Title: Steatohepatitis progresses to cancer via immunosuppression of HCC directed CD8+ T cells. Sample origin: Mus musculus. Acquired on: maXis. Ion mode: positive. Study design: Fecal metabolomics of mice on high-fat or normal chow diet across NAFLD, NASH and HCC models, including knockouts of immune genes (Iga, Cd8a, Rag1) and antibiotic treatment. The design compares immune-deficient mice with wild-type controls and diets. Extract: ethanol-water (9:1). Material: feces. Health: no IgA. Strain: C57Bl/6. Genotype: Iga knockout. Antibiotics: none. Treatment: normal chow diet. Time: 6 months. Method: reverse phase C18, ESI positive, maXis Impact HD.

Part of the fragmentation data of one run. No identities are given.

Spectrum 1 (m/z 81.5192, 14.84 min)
- high: 79.0167
- mid: 76.0437
- low: 80.0146 / 79.0945 / 77.0152

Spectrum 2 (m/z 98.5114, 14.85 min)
- high: 87.0018 / 96.0092
- mid: 97.0093 / 88.0031 / 77.9982 / 86.0021 / 87.0875
- low: 94.9459 / 76.9982 / 93.9768 / 82.9977 / 86.9632

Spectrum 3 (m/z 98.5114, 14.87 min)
- high: 87.0026 / 96.0084
- mid: 77.9979 / 88.0051 / 89.0109
- low: 86.0080 / 86.0253 / 97.0024 / 90.0006 / 90.9481

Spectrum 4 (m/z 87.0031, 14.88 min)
- high: 75.0099 / 84.0126
- mid: 82.9790

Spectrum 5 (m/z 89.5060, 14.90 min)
- high: 87.0030
- mid: 77.9977 / 86.0056
- low: 82.9960

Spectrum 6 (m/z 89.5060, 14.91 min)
- high: 87.0029
- mid: 77.9972 / 86.0056

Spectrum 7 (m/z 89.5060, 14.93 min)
- high: 87.0028
- mid: 77.9974 / 86.0046
- low: 88.0031 / 82.9962

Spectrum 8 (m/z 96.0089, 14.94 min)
- high: 87.0040
- mid: 96.0089 / 77.9976 / 86.0055
- low: 90.9463 / 93.0252 / 91.9968 / 92.9568

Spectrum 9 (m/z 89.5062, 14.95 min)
- high: 87.0032
- mid: 77.9972 / 86.0062
- low: 82.9965 / 88.0044

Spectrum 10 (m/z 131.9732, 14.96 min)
- high: 86.0948 / 113.9640
- mid: 90.9478 / 131.9743 / 115.9630 / 98.9748 / 87.0059 / 90.9000 / 97.0085 / 114.9631 / 121.9662 / 85.0075 / 112.0298 / 100.9411

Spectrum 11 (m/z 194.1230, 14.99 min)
- high: 132.9594 / 155.9745 / 164.9864 / 173.9830 / 194.1191 / 135.0437
- mid: 150.9680 / 116.9634 / 148.9883 / 142.9557 / 136.0508 / 171.0312 / 131.9719 / 191.9934

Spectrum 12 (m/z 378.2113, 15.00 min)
- high: 355.1927 / 337.1829 / 335.1720
- mid: 166.0074 / 336.1717 / 165.0003 / 315.1660 / 183.9785 / 187.0026 / 328.8557 / 334.1729 / 178.0195 / 227.0585 / 300.9078

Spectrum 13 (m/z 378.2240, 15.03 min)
- high: 355.1942 / 337.1822 / 335.1704
- mid: 356.1995 / 353.1796 / 353.1032 / 138.9856 / 260.8733 / 301.0984 / 239.0825 / 336.0383 / 154.9912 / 148.9906 / 336.1729
